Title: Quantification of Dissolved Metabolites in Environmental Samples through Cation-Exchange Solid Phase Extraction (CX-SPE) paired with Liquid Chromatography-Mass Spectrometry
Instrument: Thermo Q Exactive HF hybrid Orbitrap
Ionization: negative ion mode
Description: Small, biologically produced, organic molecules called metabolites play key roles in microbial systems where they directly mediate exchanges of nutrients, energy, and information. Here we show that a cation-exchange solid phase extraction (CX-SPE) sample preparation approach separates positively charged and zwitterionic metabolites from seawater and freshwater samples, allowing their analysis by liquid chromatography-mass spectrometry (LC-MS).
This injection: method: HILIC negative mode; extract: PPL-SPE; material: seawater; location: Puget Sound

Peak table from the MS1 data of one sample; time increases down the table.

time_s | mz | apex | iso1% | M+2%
378 | 269.249 | 4.6e4 | - | -
379 | 256.086 | 1.6e5 | - | -
379 | 226.108 | 1.2e5 | - | -
379 | 76.987 | 9.1e4 | - | -
379 | 101.035 | 4.5e4 | - | -
380 | 122.035 | 2.8e5 | - | -
380 | 61.115 | 1.6e5 | - | -
380 | 160.051 | 1.4e5 | - | -
380 | 146.035 | 1.2e5 | - | -
380 | 158.046 | 9.4e4 | - | -
380 | 142.040 | 9.2e4 | - | -
380 | 237.089 | 8.0e4 | - | -
380 | 243.100 | 7.4e4 | - | -
380 | 117.045 | 7.3e4 | - | -
380 | 212.133 | 6.6e4 | - | -
380 | 218.105 | 5.9e4 | - | -
380 | 212.876 | 5.6e4 | - | -
380 | 253.084 | 4.5e4 | - | -
383 | 200.173 | 6.2e4 | - | -
384 | 239.140 | 1.3e5 | - | -
384 | 228.205 | 4.2e4 | - | -
385 | 299.114 | 4.3e4 | - | -
386 | 89.013 | 1.7e5 | - | -
386 | 87.008 | 1.5e5 | - | -
386 | 61.017 | 1.5e5 | - | -
386 | 156.056 | 1.1e5 | - | -
386 | 227.105 | 8.3e4 | - | -
386 | 169.052 | 6.8e4 | - | -
386 | 241.084 | 6.3e4 | - | -
386 | 134.059 | 5.6e4 | - | -
386 | 205.073 | 5.2e4 | - | -
389 | 61.027 | 5.8e4 | - | -
391 | 212.133 | 7.7e4 | - | -
391 | 283.629 | 6.0e4 | - | -
391 | 94.997 | 4.9e4 | - | -
391 | 127.039 | 4.7e4 | - | -
392 | 167.053 | 1.2e5 | - | -
392 | 170.101 | 5.9e4 | - | -
392 | 193.073 | 4.7e4 | - | -
393 | 136.051 | 3.0e5 | - | -
393 | 122.035 | 2.5e5 | - | -
393 | 93.008 | 1.7e5 | - | -
393 | 212.131 | 6.8e4 | - | -
393 | 200.057 | 5.9e4 | - | -
393 | 140.046 | 4.8e4 | - | -
393 | 207.050 | 4.4e4 | - | -
394 | 351.145 | 4.5e4 | - | -
395 | 61.002 | 1.1e5 | - | -
395 | 328.046 | 6.8e4 | - | -
395 | 215.128 | 5.1e4 | - | -
395 | 395.135 | 4.3e4 | - | -
397 | 211.097 | 4.7e4 | - | -
398 | 265.148 | 4.7e4 | - | -
399 | 61.115 | 1.6e5 | - | -
399 | 87.008 | 1.6e5 | - | -
399 | 212.876 | 5.6e4 | - | -
399 | 211.278 | 5.1e4 | - | -
399 | 196.074 | 4.5e4 | - | -
399 | 190.055 | 4.3e4 | - | -
399 | 381.119 | 4.3e4 | - | -
399 | 269.249 | 4.2e4 | - | -
400 | 101.060 | 1.6e5 | - | -
400 | 239.093 | 4.9e4 | - | -
401 | 242.104 | 5.2e4 | - | -
402 | 257.939 | 4.4e4 | - | -
404 | 128.034 | 3.3e5 | - | -
404 | 77.968 | 3.0e5 | - | -
404 | 127.075 | 4.3e4 | - | -
406 | 94.963 | 4.2e4 | - | -
407 | 114.935 | 3.0e5 | - | -
407 | 211.079 | 4.7e4 | - | -
407 | 227.092 | 2.1e5 | - | -
407 | 130.086 | 1.8e5 | - | -
407 | 195.066 | 5.8e4 | - | -
407 | 233.155 | 5.1e4 | - | -
407 | 215.056 | 4.3e4 | - | -
407 | 167.836 | 4.2e4 | - | -
408 | 167.053 | 1.3e5 | - | -
409 | 339.904 | 7.0e4 | - | -
409 | 420.170 | 5.5e4 | - | -
409 | 211.061 | 5.4e4 | - | -
409 | 116.034 | 4.8e4 | - | -
411 | 341.124 | 5.0e4 | - | -
413 | 91.039 | 4.9e4 | - | -
413 | 111.008 | 4.5e4 | - | -
414 | 79.956 | 2.3e5 | - | -
414 | 61.115 | 1.7e5 | - | -
414 | 144.066 | 9.3e4 | - | -
414 | 94.996 | 5.1e4 | - | -
416 | 211.278 | 5.5e4 | - | -
417 | 227.073 | 5.2e4 | - | -
418 | 151.062 | 9.0e4 | - | -
418 | 178.062 | 4.4e4 | - | -
419 | 355.098 | 1.1e5 | - | -
420 | 78.966 | 2.6e5 | - | -
420 | 61.027 | 8.3e4 | - | -
420 | 227.069 | 6.6e4 | - | -
421 | 61.115 | 1.2e5 | - | -
421 | 131.035 | 3.4e5 | - | -
421 | 114.935 | 3.2e5 | - | -
421 | 122.035 | 2.6e5 | - | -
421 | 66.009 | 2.6e5 | - | -
421 | 177.078 | 2.3e5 | - | -
421 | 173.083 | 1.7e5 | - | -
421 | 134.071 | 1.4e5 | - | -
421 | 216.089 | 9.4e4 | - | -
421 | 104.024 | 8.6e4 | - | -
421 | 152.046 | 8.1e4 | - | -
421 | 158.046 | 7.1e4 | - | -
421 | 133.059 | 7.0e4 | - | -
421 | 158.072 | 6.9e4 | - | -
421 | 79.029 | 5.9e4 | - | -
421 | 115.050 | 5.5e4 | - | -
421 | 232.084 | 5.1e4 | - | -
421 | 146.054 | 4.8e4 | - | -
422 | 61.017 | 2.0e5 | - | -
422 | 300.980 | 6.8e4 | - | -
422 | 212.133 | 6.2e4 | - | -
422 | 115.003 | 5.3e4 | - | -
423 | 61.003 | 1.1e5 | - | -
423 | 116.958 | 4.5e4 | - | -
423 | 365.125 | 4.5e4 | - | -
425 | 61.115 | 1.4e5 | - | -
426 | 76.003 | 6.0e4 | - | -
426 | 208.043 | 4.3e4 | - | -
430 | 122.035 | 2.2e5 | - | -
430 | 108.019 | 1.3e5 | - | -
430 | 76.987 | 8.1e4 | - | -
430 | 137.024 | 5.2e4 | - | -
432 | 110.035 | 3.3e5 | - | -
432 | 164.035 | 8.0e4 | - | -
432 | 137.046 | 5.3e4 | - | -
432 | 197.063 | 4.4e4 | - | -
432 | 205.073 | 4.4e4 | - | -
432 | 176.082 | 4.3e4 | - | -
433 | 230.105 | 4.3e4 | - | -
433 | 115.029 | 4.2e4 | - | -
434 | 100.984 | 2.6e5 | - | -
434 | 131.083 | 1.8e5 | - | -
434 | 61.001 | 1.7e5 | - | -
434 | 167.053 | 1.3e5 | - | -
434 | 119.060 | 9.1e4 | - | -
434 | 209.082 | 4.2e4 | - | -
435 | 313.931 | 6.4e4 | - | -
435 | 218.105 | 5.1e4 | - | -
435 | 162.030 | 4.7e4 | - | -
436 | 211.912 | 6.7e4 | - | -
436 | 195.066 | 5.0e4 | - | -
436 | 94.931 | 4.3e4 | - | -
436 | 90.009 | 2.0e5 | - | -
436 | 227.072 | 5.7e4 | - | -
437 | 61.017 | 3.0e5 | - | -
437 | 310.130 | 6.0e4 | - | -
438 | 212.131 | 6.5e4 | - | -
439 | 122.967 | 1.3e5 | - | -
439 | 167.053 | 1.1e5 | - | -
440 | 119.024 | 8.3e4 | - | -
440 | 100.960 | 4.9e4 | - | -
441 | 116.933 | 1.4e5 | - | -
441 | 179.057 | 1.3e5 | - | -
441 | 160.062 | 7.9e4 | - | -
441 | 109.051 | 5.9e4 | - | -
441 | 94.040 | 5.3e4 | - | -
441 | 100.052 | 4.9e4 | - | -
441 | 310.902 | 4.5e4 | - | -
441 | 149.083 | 4.3e4 | - | -
443 | 272.019 | 1.3e5 | - | -
444 | 61.115 | 1.4e5 | - | -
444 | 258.921 | 4.9e4 | - | -
445 | 201.113 | 1.1e5 | - | -
447 | 194.939 | 7.1e4 | - | -
448 | 167.053 | 1.3e5 | - | -
448 | 125.899 | 5.6e4 | - | -
448 | 421.169 | 4.8e4 | - | -
449 | 78.973 | 6.4e4 | - | -
449 | 96.969 | 5.7e4 | - | -
450 | 114.935 | 2.8e5 | - | -
450 | 118.050 | 4.8e4 | - | -
451 | 175.062 | 2.2e5 | - | -
451 | 135.067 | 2.1e5 | - | -
451 | 144.056 | 1.7e5 | - | -
451 | 225.089 | 1.3e5 | - | -
451 | 179.057 | 9.5e4 | - | -
451 | 61.027 | 7.9e4 | - | -
451 | 158.046 | 7.2e4 | - | -
451 | 218.068 | 6.7e4 | - | -
451 | 227.105 | 5.7e4 | - | -
451 | 199.073 | 5.4e4 | - | -
451 | 108.995 | 5.4e4 | - | -
451 | 243.100 | 5.3e4 | - | -
451 | 196.025 | 5.2e4 | - | -
451 | 158.072 | 5.2e4 | - | -
451 | 241.084 | 5.0e4 | - | -
451 | 367.140 | 4.8e4 | - | -
451 | 162.959 | 4.7e4 | - | -
451 | 232.084 | 4.7e4 | - | -
451 | 99.044 | 4.6e4 | - | -
452 | 66.009 | 2.6e5 | - | -
452 | 90.009 | 1.8e5 | - | -
452 | 184.109 | 5.9e4 | - | -
452 | 76.003 | 5.5e4 | - | -
452 | 94.004 | 4.7e4 | - | -
453 | 146.965 | 5.3e4 | - | -
455 | 122.035 | 2.8e5 | - | -
455 | 123.067 | 6.3e4 | - | -
455 | 137.046 | 5.8e4 | - | -
455 | 212.133 | 5.8e4 | - | -
455 | 126.030 | 4.9e4 | - | -
455 | 203.056 | 4.8e4 | - | -
455 | 193.073 | 4.8e4 | - | -
455 | 178.062 | 4.4e4 | - | -
457 | 348.870 | 5.8e4 | - | -
457 | 283.119 | 4.3e4 | - | -
458 | 257.939 | 1.2e5 | - | -
458 | 212.017 | 7.5e4 | - | -
458 | 344.808 | 5.2e4 | - | -
459 | 167.053 | 1.3e5 | - | -
459 | 288.058 | 7.8e4 | - | -
459 | 178.996 | 7.5e4 | - | -
459 | 117.091 | 5.8e4 | - | -
459 | 195.051 | 5.4e4 | - | -
459 | 312.012 | 5.4e4 | - | -
459 | 348.804 | 4.5e4 | - | -
460 | 292.892 | 4.4e4 | - | -
460 | 560.876 | 4.3e4 | - | -
461 | 113.023 | 8.6e4 | - | -
461 | 61.003 | 7.7e4 | - | -
461 | 159.030 | 5.5e4 | - | -
461 | 212.876 | 5.0e4 | - | -
461 | 234.922 | 4.5e4 | - | -
462 | 156.943 | 6.1e4 | - | -
462 | 144.974 | 5.2e4 | - | -
462 | 367.104 | 4.4e4 | - | -
463 | 61.115 | 1.6e5 | - | -
463 | 211.278 | 4.6e4 | - | -
464 | 173.957 | 2.0e5 | - | -
465 | 232.925 | 2.8e5 | - | -
465 | 286.912 | 1.8e5 | - | -
465 | 210.931 | 1.8e5 | - | -
465 | 174.954 | 1.4e5 | - | -
465 | 189.066 | 4.6e4 | - | -
465 | 233.924 | 5.9e4 | - | -
465 | 209.934 | 5.9e4 | - | -
465 | 188.939 | 5.1e4 | - | -
467 | 288.909 | 9.8e4 | - | -
467 | 155.946 | 9.1e4 | - | -
467 | 346.806 | 7.7e4 | - | -
467 | 194.905 | 7.4e4 | - | -
467 | 353.125 | 5.4e4 | - | -
467 | 339.109 | 5.1e4 | - | -
467 | 61.017 | 3.1e5 | - | -
467 | 167.053 | 1.6e5 | - | -
467 | 211.912 | 7.8e4 | - | -
467 | 212.235 | 5.4e4 | - | -
467 | 94.931 | 5.3e4 | - | -
467 | 310.902 | 4.7e4 | - | -
471 | 61.008 | 5.2e4 | - | -
472 | 259.732 | 5.6e4 | - | -
474 | 166.957 | 5.9e4 | - | -
475 | 69.008 | 1.1e5 | - | -
475 | 107.037 | 8.8e4 | - | -
475 | 79.029 | 7.0e4 | - | -
475 | 408.839 | 4.9e4 | - | -
475 | 84.019 | 4.8e4 | - | -
475 | 267.074 | 4.4e4 | - | -
476 | 257.734 | 8.1e4 | - | -
476 | 410.837 | 7.2e4 | - | -
477 | 160.062 | 3.5e5 | - | -
477 | 230.105 | 3.4e5 | - | -
477 | 169.052 | 3.3e5 | - | -
477 | 204.089 | 3.1e5 | - | -
477 | 239.106 | 3.0e5 | - | -
477 | 224.094 | 3.0e5 | - | -
477 | 96.056 | 2.9e5 | - | -
477 | 148.952 | 2.9e5 | - | -
477 | 119.060 | 2.9e5 | - | -
477 | 188.094 | 2.9e5 | - | -
477 | 165.078 | 2.8e5 | - | -
477 | 199.074 | 2.8e5 | - | -
477 | 142.040 | 2.8e5 | - | -
477 | 115.029 | 2.7e5 | - | -
477 | 164.046 | 2.7e5 | - | -
477 | 143.035 | 2.6e5 | - | -
477 | 162.078 | 2.6e5 | - | -
477 | 79.956 | 2.6e5 | - | -
477 | 199.062 | 2.5e5 | - | -
477 | 215.093 | 2.5e5 | - | -
477 | 200.057 | 2.5e5 | - | -
477 | 134.071 | 2.4e5 | - | -
477 | 117.020 | 2.4e5 | - | -
477 | 97.040 | 2.4e5 | - | -
477 | 197.083 | 2.4e5 | - | -
477 | 108.019 | 2.4e5 | - | -
477 | 211.074 | 2.4e5 | - | -
477 | 205.073 | 2.3e5 | - | -
477 | 158.035 | 2.2e5 | - | -
477 | 164.082 | 2.2e5 | - | -
477 | 191.057 | 2.2e5 | - | -
477 | 188.057 | 2.2e5 | - | -
477 | 172.051 | 2.2e5 | - | -
477 | 148.062 | 2.1e5 | - | -
477 | 137.035 | 2.1e5 | - | -
477 | 117.045 | 1.9e5 | - | -
477 | 185.046 | 1.9e5 | - | -
477 | 226.109 | 1.9e5 | - | -
477 | 240.089 | 1.9e5 | - | -
477 | 125.035 | 1.8e5 | - | -
477 | 187.098 | 1.7e5 | - | -
477 | 95.060 | 1.7e5 | - | -
477 | 111.019 | 1.6e5 | - | -
477 | 126.904 | 1.6e5 | - | -
477 | 199.098 | 1.6e5 | - | -
477 | 176.057 | 1.5e5 | - | -
477 | 181.051 | 1.4e5 | - | -
477 | 151.051 | 1.4e5 | - | -
477 | 139.050 | 1.4e5 | - | -
477 | 123.067 | 1.4e5 | - | -
477 | 229.073 | 1.4e5 | - | -
477 | 122.071 | 1.4e5 | - | -
477 | 152.046 | 1.4e5 | - | -
477 | 231.089 | 1.3e5 | - | -
477 | 227.069 | 1.3e5 | - | -
477 | 150.030 | 1.3e5 | - | -
477 | 138.030 | 1.2e5 | - | -
477 | 135.030 | 1.2e5 | - | -
477 | 123.019 | 1.1e5 | - | -
477 | 177.041 | 1.0e5 | - | -
477 | 104.024 | 9.6e4 | - | -
477 | 93.019 | 9.6e4 | - | -
477 | 211.062 | 9.6e4 | - | -
477 | 178.815 | 9.4e4 | - | -
477 | 94.040 | 9.2e4 | - | -
477 | 112.039 | 8.6e4 | - | -
477 | 378.146 | 8.4e4 | - | -
477 | 176.817 | 8.3e4 | - | -
477 | 215.068 | 8.3e4 | - | -
477 | 228.070 | 7.7e4 | - | -
477 | 229.109 | 7.5e4 | - | -
477 | 227.057 | 7.3e4 | - | -
477 | 215.056 | 7.0e4 | - | -
477 | 140.046 | 6.9e4 | - | -
477 | 96.044 | 6.4e4 | - | -
477 | 243.124 | 6.1e4 | - | -
478 | 333.860 | 8.5e4 | - | -
478 | 61.036 | 7.7e4 | - | -
479 | 61.115 | 1.7e5 | - | -
479 | 227.066 | 8.8e4 | - | -
480 | 331.861 | 7.5e4 | - | -
481 | 167.053 | 1.5e5 | - | -
481 | 212.017 | 7.0e4 | - | -
481 | 78.931 | 5.0e4 | - | -
481 | 212.236 | 4.2e4 | - | -
482 | 169.849 | 1.2e5 | - | -
482 | 61.027 | 8.2e4 | - | -
482 | 147.019 | 5.3e4 | - | -
483 | 92.032 | 4.9e4 | - | -
483 | 84.019 | 4.4e4 | - | -
484 | 309.099 | 5.3e4 | - | -
484 | 367.104 | 5.1e4 | - | -
485 | 66.009 | 2.5e5 | - | -
485 | 92.049 | 1.8e5 | - | -
485 | 76.987 | 1.1e5 | - | -
485 | 120.908 | 7.9e4 | - | -
485 | 212.132 | 7.8e4 | - | -
485 | 307.678 | 7.2e4 | - | -
485 | 104.024 | 6.8e4 | - | -
485 | 369.120 | 5.4e4 | - | -
485 | 304.681 | 4.8e4 | - | -
486 | 292.005 | 3.2e5 | - | -
486 | 255.882 | 1.6e5 | - | -
486 | 148.112 | 8.0e4 | - | -
486 | 174.906 | 7.0e4 | - | -
486 | 297.098 | 6.9e4 | - | -
486 | 339.109 | 5.8e4 | - | -
486 | 374.869 | 5.5e4 | - | -
486 | 325.130 | 5.1e4 | - | -
486 | 299.114 | 4.7e4 | - | -
487 | 180.826 | 3.3e5 | - | -
487 | 290.007 | 3.3e5 | - | -
487 | 305.680 | 3.2e5 | - | -
487 | 354.878 | 2.1e5 | - | -
487 | 360.872 | 2.1e5 | - | -
487 | 180.842 | 1.5e5 | - | -
487 | 178.844 | 1.4e5 | - | -
487 | 167.851 | 9.3e4 | - | -
487 | 176.904 | 8.4e4 | - | -
487 | 94.913 | 7.7e4 | - | -
487 | 61.036 | 6.9e4 | - | -
487 | 94.962 | 6.0e4 | - | -
487 | 327.109 | 6.0e4 | - | -
487 | 393.913 | 5.5e4 | - | -
487 | 94.997 | 5.4e4 | - | -
487 | 212.877 | 5.0e4 | - | -
487 | 353.125 | 4.9e4 | - | -
488 | 184.822 | 3.0e5 | - | -
488 | 139.006 | 2.0e5 | - | -
488 | 395.135 | 4.3e4 | - | -
490 | 162.840 | 1.5e5 | - | -
490 | 267.963 | 9.1e4 | - | -
490 | 285.098 | 6.7e4 | - | -
